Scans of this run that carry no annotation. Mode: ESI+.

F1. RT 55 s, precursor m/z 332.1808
above 20% of base peak at m/z 142.083 187.105.
below 20% at m/z 98.093 102.051 110.018 116.064 127.080 132.088 146.055 149.055 152.065 169.091 170.075 171.116 173.084 183.062 185.161 186.121 187.053 188.052 188.099 198.071 200.101 201.084 215.104 215.131 225.117 243.138.

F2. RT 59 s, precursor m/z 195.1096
above 20% of base peak at m/z 98.054 195.109.
below 20% at m/z 99.053 99.918 107.045 112.079 135.042 150.017 150.067 151.119 165.054 176.948 181.090.

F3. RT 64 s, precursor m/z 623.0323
above 20% of base peak at m/z 393.972 475.992 477.988 540.007 558.015 623.033.
below 20% at m/z 269.935 287.945 289.942 290.925 291.937 292.919 309.948 331.952 333.949 351.959 352.946 353.954 373.969 391.975 395.965 413.977 415.972 455.982 457.984 478.982 541.001 559.017.

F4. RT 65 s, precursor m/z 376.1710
above 20% of base peak at m/z 116.067 136.073 181.055 197.128 199.072 217.081.
below 20% at m/z 98.019 102.048 103.051 119.038 132.098 136.037 147.042 147.111 153.067 154.051 157.057 172.061 182.045 183.070 190.109 200.053 201.122 211.102 217.050 235.137 237.123 243.136.

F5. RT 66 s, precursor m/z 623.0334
above 20% of base peak at m/z 393.971 455.986 475.993 477.989 540.007 558.016 623.033.
below 20% at m/z 168.001 269.933 287.940 289.941 290.925 291.942 309.950 329.960 331.955 333.946 349.962 351.962 352.952 353.953 373.964 413.976 415.971 457.984 478.989 541.012 559.016.

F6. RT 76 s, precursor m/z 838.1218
above 20% of base peak at m/z 144.078 217.095 622.029.
below 20% at m/z 145.082 218.095 623.028.

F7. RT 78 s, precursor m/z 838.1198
above 20% of base peak at m/z 144.077 217.095 622.031.
below 20% at m/z 218.096 623.029.

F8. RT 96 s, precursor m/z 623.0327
above 20% of base peak at m/z 475.986 477.987 540.007 558.017 623.028.
below 20% at m/z 269.934 287.945 289.941 290.926 291.945 309.946 311.938 331.952 351.958 353.953 354.938 373.969 393.972 395.966 413.977 415.972 455.986 457.955 457.985 478.988 496.006 541.007 559.020.

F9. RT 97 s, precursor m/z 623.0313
above 20% of base peak at m/z 393.970 455.984 475.994 477.990 540.005 558.016 623.033.
below 20% at m/z 245.935 269.935 287.946 289.939 290.923 291.940 292.920 331.950 351.960 353.949 373.965 391.970 395.958 411.974 413.975 415.973 457.980 478.971 495.999 541.013 559.018.

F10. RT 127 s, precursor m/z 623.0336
above 20% of base peak at m/z 393.971 455.987 477.988 540.007 558.019 623.035.
below 20% at m/z 168.000 204.971 269.939 274.929 287.946 289.938 329.963 331.953 333.949 351.957 353.954 373.964 395.970 411.980 413.978 414.974 415.970 457.988 475.994 493.999 541.007 559.019.

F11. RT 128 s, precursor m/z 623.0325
above 20% of base peak at m/z 393.968 475.991 477.990 540.004 558.017 623.032.
below 20% at m/z 125.985 204.973 269.938 287.949 289.940 290.927 291.941 292.918 329.960 331.953 351.965 353.955 373.962 413.974 415.974 455.985 457.987 478.968 478.993 541.003 559.015.

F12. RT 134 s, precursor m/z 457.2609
above 20% of base peak at m/z 230.109 245.112.
below 20% at m/z 114.059 129.096 144.072 159.079 168.065 169.146 182.044 183.153 185.164 187.106 197.053 197.116 212.088 213.097 213.119 213.162 215.120 215.138 227.098 229.153 230.081 246.122 269.125 282.132 284.117 317.144.

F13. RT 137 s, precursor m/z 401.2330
above 20% of base peak at m/z 173.085 187.108 187.146 229.152.
below 20% at m/z 100.072 116.067 127.082 129.097 144.072 145.059 157.060 159.087 173.057 181.100 185.154 188.107 199.185 201.120 215.137 217.120 224.100 227.097 229.096 230.158 243.133 271.093 301.139 303.130.

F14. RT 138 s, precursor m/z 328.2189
above 20% of base peak at m/z 116.065 152.058 153.065 169.072 185.159 215.023 229.100 233.034 251.049.
below 20% at m/z 116.043 120.077 153.030 169.169 171.069 183.140 198.088 199.064 202.078 213.070 213.158 216.028 227.107 228.057 228.088 230.114 234.032 237.089 252.046.

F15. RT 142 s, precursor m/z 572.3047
above 20% of base peak at m/z 213.118 229.147 310.174.
below 20% at m/z 116.062 126.053 136.063 141.060 159.076 167.092 187.107 195.107 196.098 197.129 214.123 216.093 217.080 217.116 227.099 229.115 244.128 244.161 245.106 251.119 311.064 311.180 346.144 378.224 428.144.

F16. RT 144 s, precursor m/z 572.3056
above 20% of base peak at m/z 213.120 310.175.
below 20% at m/z 114.098 116.068 129.049 136.068 159.089 167.082 187.069 189.082 195.087 195.115 196.099 201.119 214.108 214.163 217.119 229.121 229.152 235.144 243.136 263.134 283.159 300.139 310.118 311.188 326.182 327.069.

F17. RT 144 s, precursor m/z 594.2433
above 20% of base peak at m/z 231.094 235.105.
below 20% at m/z 110.067 114.042 122.015 158.094 169.128 171.104 175.088 199.103 207.119 213.087 215.138 217.096 230.102 231.036 232.096 236.103 263.100 267.120 322.148 331.137 332.149 346.124 350.192 351.211 402.165 577.206.

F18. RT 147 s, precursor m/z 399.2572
above 20% of base peak at m/z 173.088 187.104 199.177 213.120 215.135.
below 20% at m/z 95.009 114.062 116.066 165.066 174.091 174.994 183.136 184.081 191.058 195.107 197.127 199.065 199.104 207.058 209.070 229.153 236.091 243.067 244.134 255.085 259.113 354.069 397.131.

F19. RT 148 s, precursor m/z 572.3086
above 20% of base peak at m/z 213.122 310.174.
below 20% at m/z 116.050 116.065 117.069 126.049 136.074 167.116 170.059 183.071 183.141 187.100 195.111 197.125 213.073 214.125 217.081 235.144 240.090 263.129 276.136 303.142 311.184 327.031 327.083 328.090 528.222 570.280.

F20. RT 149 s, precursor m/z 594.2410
above 20% of base peak at m/z 231.095 235.105.
below 20% at m/z 114.062 120.072 136.069 146.062 183.079 186.091 187.104 209.099 213.096 213.124 217.098 236.110 237.086 249.087 253.124 257.113 263.094 282.109 318.143 332.090 332.124 332.154 334.137 350.200 354.113 359.068.

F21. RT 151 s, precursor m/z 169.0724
above 20% of base peak at m/z 169.073.
below 20% at m/z 115.048 116.054 140.044 141.053 142.060 143.052 167.058.

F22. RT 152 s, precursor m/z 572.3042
above 20% of base peak at m/z 213.122 310.172.
below 20% at m/z 98.058 114.060 116.065 126.054 136.071 155.077 167.114 173.128 195.076 195.109 197.131 213.062 214.071 214.127 226.156 235.142 254.108 254.151 263.113 311.167.

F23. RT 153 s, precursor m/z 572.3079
above 20% of base peak at m/z 213.120 310.172.
below 20% at m/z 98.044 116.066 126.052 136.073 155.080 195.110 214.126 215.130 235.115 235.138 263.132 311.181 328.130.

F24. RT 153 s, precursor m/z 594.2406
above 20% of base peak at m/z 231.096 235.105 334.132.
below 20% at m/z 114.056 136.074 146.058 183.105 187.094 202.058 213.120 217.104 232.103 236.112 237.082 244.165 263.066 263.101 272.129 279.105 284.097 297.150 312.163 315.161 316.128 317.131 350.160 497.241 592.282.

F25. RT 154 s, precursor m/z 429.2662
above 20% of base peak at m/z 187.104 215.136 229.153.
below 20% at m/z 102.054 125.102 142.043 142.105 152.104 167.076 173.089 176.081 184.101 185.059 185.160 186.125 197.093 199.088 200.086 201.082 201.124 203.097 213.121 213.157 214.117 216.133 217.117 287.105 299.099.

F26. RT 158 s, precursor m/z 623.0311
above 20% of base peak at m/z 393.969 475.993 477.988 540.006 558.016 623.034.
below 20% at m/z 245.938 269.934 287.946 289.936 290.009 290.926 329.959 331.951 332.942 333.942 351.958 352.945 353.957 373.956 395.948 413.975 415.973 455.983 457.988 478.987 541.002 559.028.

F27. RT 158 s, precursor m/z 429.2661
above 20% of base peak at m/z 187.102 215.101 215.135 229.150.
below 20% at m/z 102.038 116.066 129.096 139.080 144.071 144.093 153.031 173.092 173.108 173.126 181.095 185.159 186.126 201.087 201.125 202.085 203.096 213.102 213.162 216.139 230.142 241.083 243.092 286.142.

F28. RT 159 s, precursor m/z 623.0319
above 20% of base peak at m/z 393.972 455.983 475.995 477.991 540.008 558.018 623.033.
below 20% at m/z 204.971 245.934 247.924 269.938 287.946 289.940 290.927 291.933 331.953 333.948 351.963 391.977 395.967 411.987 413.979 415.974 416.967 457.989 478.994 541.005 559.021.

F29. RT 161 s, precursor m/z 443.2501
above 20% of base peak at m/z 185.091 201.119 215.134 217.116 229.122 229.154.
below 20% at m/z 144.101 151.048 155.075 157.070 158.089 169.072 169.094 173.091 183.146 187.072 195.082 199.174 209.084 211.144 213.091 215.092 218.111 228.112 229.099 230.076 230.163 273.178.

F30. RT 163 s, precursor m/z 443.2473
above 20% of base peak at m/z 169.074 169.092 201.120 215.138 217.117 229.153 230.158.
below 20% at m/z 116.065 122.056 143.113 170.097 171.091 173.094 183.107 184.109 185.093 186.085 187.112 195.078 197.167 199.182 213.087 213.114 215.110 216.148 258.104 301.040 309.137.

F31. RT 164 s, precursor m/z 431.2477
above 20% of base peak at m/z 102.045 189.120 197.124 215.138 229.153 243.133.
below 20% at m/z 116.063 128.100 129.063 143.111 169.079 173.087 173.116 183.099 185.159 187.104 195.112 199.106 201.118 202.077 203.102 214.122 215.088 216.140 225.115 226.101 229.117 242.117.

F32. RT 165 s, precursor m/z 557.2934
above 20% of base peak at m/z 201.120 213.121 215.136 217.114 229.117 230.107 295.131.
below 20% at m/z 138.080 183.104 184.105 187.101 197.122 199.108 202.125 209.052 214.123 215.101 218.110 225.076 245.092 264.132 276.100 278.147 296.126 308.115 336.159 343.154 344.156.

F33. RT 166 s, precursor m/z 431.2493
above 20% of base peak at m/z 197.127 215.137 229.154 243.133.
below 20% at m/z 102.049 117.073 130.045 143.113 156.077 158.116 173.094 173.115 184.049 185.092 187.103 189.115 201.121 213.121 216.143 225.121 230.121 230.154 240.120 241.063 244.136 247.112 275.099 302.071.

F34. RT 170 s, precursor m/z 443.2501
above 20% of base peak at m/z 187.102 215.134 229.120 229.152.
below 20% at m/z 110.067 114.056 116.067 155.083 169.081 171.086 173.092 183.079 183.107 183.141 185.089 186.118 199.100 200.139 201.116 213.096 213.124 214.124 215.093 217.115 228.130 230.155 267.139 287.076.

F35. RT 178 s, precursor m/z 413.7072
above 20% of base peak at m/z 114.062 116.067 175.115 201.120 229.154 255.146 272.170 273.171.
below 20% at m/z 120.077 133.060 153.101 166.053 171.146 173.121 183.108 185.099 194.082 199.174 210.040 210.129 215.137 227.067 229.119 240.102 245.095 247.107 266.088 325.107.

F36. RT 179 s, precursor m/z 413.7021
above 20% of base peak at m/z 173.123 197.126 201.121 229.152 272.170.
below 20% at m/z 114.064 116.059 133.057 140.078 158.080 169.133 175.110 185.101 187.105 199.140 203.090 211.116 213.084 215.098 215.140 219.082 227.068 244.090 245.085 251.152 255.147 273.178 312.150.

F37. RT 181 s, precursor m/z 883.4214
above 20% of base peak at m/z 471.203 568.258 665.314 666.315.
below 20% at m/z 98.056 126.044 195.110 215.130 219.110 259.102 260.081 316.172 361.107 374.151 385.205 413.196 472.129 472.182 472.214 518.258 531.105 569.255 571.243 639.282 639.315 665.190 667.310 883.424.

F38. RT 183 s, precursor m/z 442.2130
above 20% of base peak at m/z 203.102 213.121 214.121 215.133 229.153.
below 20% at m/z 115.082 116.064 120.074 126.046 129.100 130.046 148.058 173.085 185.088 186.117 187.108 191.116 195.112 199.102 201.121 219.108 226.118 244.165 298.156 324.156 327.133 374.158 442.213.

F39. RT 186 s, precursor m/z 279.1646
above 20% of base peak at m/z 120.071 129.097 149.019 187.103.
below 20% at m/z 110.062 112.098 114.065 127.027 138.063 147.072 147.110 150.028 167.076 178.048 181.095 182.126 186.106 187.076 188.105 191.082 204.038 204.098 213.113 227.102 235.119 235.141 246.178 249.099.

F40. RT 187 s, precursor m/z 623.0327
above 20% of base peak at m/z 393.970 475.994 477.992 540.005 558.015 623.034.
below 20% at m/z 125.989 204.971 213.122 287.942 289.944 310.172 311.949 329.959 331.952 333.945 351.956 352.943 353.960 373.966 395.963 407.234 413.972 415.974 455.983 478.981 541.006 559.018.

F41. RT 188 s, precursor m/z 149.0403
above 20% of base peak at m/z 103.045 114.949 133.005 134.008 138.982.

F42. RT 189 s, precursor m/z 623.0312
above 20% of base peak at m/z 393.970 455.987 475.996 477.990 540.005 558.021 623.031.
below 20% at m/z 213.121 269.936 274.932 287.939 289.937 290.927 291.940 310.173 329.962 331.948 351.960 353.952 395.956 407.229 411.984 413.975 415.972 416.959 457.988 478.980 541.008.

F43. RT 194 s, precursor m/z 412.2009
above 20% of base peak at m/z 110.065 133.058 166.059 223.155 229.155 234.122 251.149 352.155 380.154.
below 20% at m/z 114.060 138.050 156.071 186.123 199.085 209.135 215.136 226.051 227.104 228.106 235.134 237.119 244.162 251.057 252.141 290.108 350.217 376.140 410.209.

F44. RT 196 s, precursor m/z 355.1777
above 20% of base peak at m/z 110.067 129.095 166.055 178.132 209.137 223.155 227.103 234.121 237.135 251.148 352.159.
below 20% at m/z 98.056 156.070 195.080 197.101 208.071 225.096 235.121 237.101 242.181 252.155 253.117 255.146 296.140 334.149 350.213 353.163 355.176.

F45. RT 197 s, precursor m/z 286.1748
above 20% of base peak at m/z 129.099 201.122 215.137.
below 20% at m/z 96.075 110.067 113.104 136.072 141.096 156.095 166.088 167.086 169.130 175.112 183.107 184.090 207.116 209.130 216.138 225.120 226.148 229.097 229.153 244.165 252.172 256.110 271.140 271.178 284.147.

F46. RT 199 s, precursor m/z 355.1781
above 20% of base peak at m/z 110.066 166.058 223.153 234.122 251.146 334.151 350.216 352.160.
below 20% at m/z 102.050 129.098 130.046 138.065 156.075 164.117 178.132 209.137 219.127 224.158 227.096 235.117 237.131 238.132 245.112 252.149 296.138 334.103 335.160 353.165.

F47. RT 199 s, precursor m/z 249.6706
above 20% of base peak at m/z 110.060 116.064 175.116.
below 20% at m/z 112.085 114.063 114.093 115.081 120.079 129.101 130.061 130.092 156.072 158.089 161.077 166.060 166.139 176.119 185.101 189.100 199.169 209.087 209.141 212.136 213.124 221.159 227.099 230.151 235.118.

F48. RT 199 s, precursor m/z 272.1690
above 20% of base peak at m/z 185.068 186.073.
below 20% at m/z 110.067 112.076 112.104 114.058 120.076 129.099 139.107 147.115 158.091 159.084 163.086 167.062 175.114 178.133 181.098 193.125 197.103 201.079 207.112 213.042 213.120 214.065 224.074 228.109 244.169 255.132.

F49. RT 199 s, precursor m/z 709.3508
above 20% of base peak at m/z 234.123 237.087 245.113 251.151 350.222 352.163 465.243.
below 20% at m/z 110.063 136.071 155.081 166.059 178.084 203.100 209.136 215.138 223.153 229.148 231.093 235.133 237.135 252.148 268.156 334.142 335.151 351.222 360.141 465.178 466.256.

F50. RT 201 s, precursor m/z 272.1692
above 20% of base peak at m/z 167.058 185.069 186.071.
below 20% at m/z 95.054 102.050 110.065 114.063 120.076 129.100 136.046 140.044 146.064 157.074 166.062 168.060 169.077 173.108 175.110 180.069 183.084 187.100 188.076 208.073 213.064 214.073 215.097 220.107 235.112.

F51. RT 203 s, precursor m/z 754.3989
above 20% of base peak at m/z 227.101 229.150 284.121 754.402.
below 20% at m/z 136.073 155.079 156.075 181.086 199.105 215.144 225.113 230.161 243.134 244.105 256.119 270.143 273.134 285.129 299.062 338.138 340.170 398.208 508.229 512.267 513.289 526.221 526.262 527.262.

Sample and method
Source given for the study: animalia
Acquired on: maXis
Preparation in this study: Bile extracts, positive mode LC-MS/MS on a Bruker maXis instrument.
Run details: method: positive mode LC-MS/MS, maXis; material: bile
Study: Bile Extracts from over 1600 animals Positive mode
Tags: Bile Acids, Animals, Bile Salts
